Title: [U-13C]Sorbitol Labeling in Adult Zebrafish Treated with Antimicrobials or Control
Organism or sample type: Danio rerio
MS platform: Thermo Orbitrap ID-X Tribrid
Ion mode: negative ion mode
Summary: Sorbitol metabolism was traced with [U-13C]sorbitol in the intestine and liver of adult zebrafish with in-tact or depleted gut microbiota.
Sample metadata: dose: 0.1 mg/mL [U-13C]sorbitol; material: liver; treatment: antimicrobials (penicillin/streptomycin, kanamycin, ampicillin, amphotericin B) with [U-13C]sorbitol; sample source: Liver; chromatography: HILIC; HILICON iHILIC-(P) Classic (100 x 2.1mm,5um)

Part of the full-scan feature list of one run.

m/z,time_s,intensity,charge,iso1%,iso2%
242.966,138,6.9e3,-,-,-
255.124,138,6.1e3,-,-,-
172.097,138,5.9e3,-,-,-
72.993,138,5.8e3,-,-,-
99.045,138,5.8e3,-,-,-
87.003,138,5.7e3,-,-,-
111.009,138,5.6e3,-,-,-
239.129,138,5.6e3,-,-,-
241.108,138,5.5e3,-,-,-
123.056,138,5.2e3,-,-,-
82.041,138,5.2e3,-,-,-
105.019,138,5.0e3,-,-,-
74.025,138,5.0e3,-,-,-
508.341,138,4.9e3,-,-,-
247.118,138,4.6e3,-,-,-
225.113,138,4.5e3,-,-,-
152.035,138,4.2e3,-,-,-
127.040,138,4.1e3,-,-,-
257.140,138,4.0e3,-,-,-
172.106,138,4.0e3,-,-,-
125.900,138,5.1e4,-,-,-
199.007,138,4.7e4,-,-,-
214.145,138,4.4e4,-,-,-
189.113,138,4.1e4,-,-,-
175.097,138,4.0e4,-,-,-
480.310,138,3.7e4,1,42,-
619.289,138,3.6e4,1,44,-
78.959,138,3.4e4,-,-,-
348.102,138,3.2e4,1,18,-
241.072,138,2.8e4,-,-,-
237.124,138,2.7e4,-,-,-
249.077,138,2.7e4,-,-,-
173.423,138,2.6e4,-,-,-
130.931,138,2.5e4,-,-,-
103.956,138,2.3e4,-,-,-
181.991,138,2.3e4,-,-,-
228.160,138,2.1e4,-,-,-
252.054,138,1.9e4,-,-,-
203.092,138,1.9e4,-,-,-
547.294,138,1.7e4,1,28,-
